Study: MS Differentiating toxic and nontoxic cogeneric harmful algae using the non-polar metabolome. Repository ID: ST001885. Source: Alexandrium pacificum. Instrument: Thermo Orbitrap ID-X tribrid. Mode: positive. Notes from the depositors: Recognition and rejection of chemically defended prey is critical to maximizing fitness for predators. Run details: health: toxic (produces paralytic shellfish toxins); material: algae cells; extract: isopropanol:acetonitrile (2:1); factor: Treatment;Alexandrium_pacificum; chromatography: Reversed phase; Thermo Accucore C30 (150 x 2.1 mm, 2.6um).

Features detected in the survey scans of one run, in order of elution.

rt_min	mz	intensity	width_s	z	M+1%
9.61	892.869	1.5e6	3	1	63
9.61	908.901	8.1e5	3	1	65
9.63	1105.010	2.9e6	4	1	68
9.63	1131.026	2.9e6	3	1	79
9.63	1076.979	1.8e6	4	1	77
9.63	1050.964	9.4e5	3	1	70
9.64	1102.995	8.1e5	4	1	94
9.66	1004.958	2.4e6	3	1	70
9.66	1018.974	1.7e6	4	1	75
9.66	939.835	1.4e6	3	1	77
9.67	978.942	1.2e6	3	1	77
9.67	992.958	8.7e5	4	1	75
9.67	913.820	7.0e5	3	1	53
9.68	479.392	2.8e6	146	-	-
9.68	1241.021	1.4e6	3	1	93
9.68	994.916	6.5e5	3	1	82
9.68	1030.974	6.2e5	4	1	80
9.72	1403.328	2.4e6	3	1	120
9.72	1036.927	6.3e5	3	1	66
9.73	996.932	2.1e6	3	1	70
9.74	1377.312	2.0e6	3	1	102
9.74	1133.042	1.2e6	4	1	83
9.74	1088.958	1.1e6	3	1	75
9.75	1334.271	1.4e6	3	1	100
9.75	371.316	1.3e6	121	-	-
9.75	1351.297	1.2e6	3	1	105
9.75	920.901	6.3e5	3	1	55
9.76	866.854	1.8e6	3	1	60
9.76	1105.010	1.4e6	3	1	75
9.79	988.927	7.8e5	3	1	59
9.80	1032.989	2.8e6	3	1	71
9.80	1047.005	2.0e6	4	1	66
9.80	967.866	1.7e6	3	1	73
9.81	936.896	3.5e6	4	1	65
9.92	1119.020	1.4e6	4	1	86
10.09	922.916	7.1e5	4	1	66
11.06	493.408	1.5e6	152	-	-
11.12	492.405	4.3e6	168	-	-
11.46	414.270	9.4e5	100	-	-
11.67	413.266	3.4e6	109	-	-
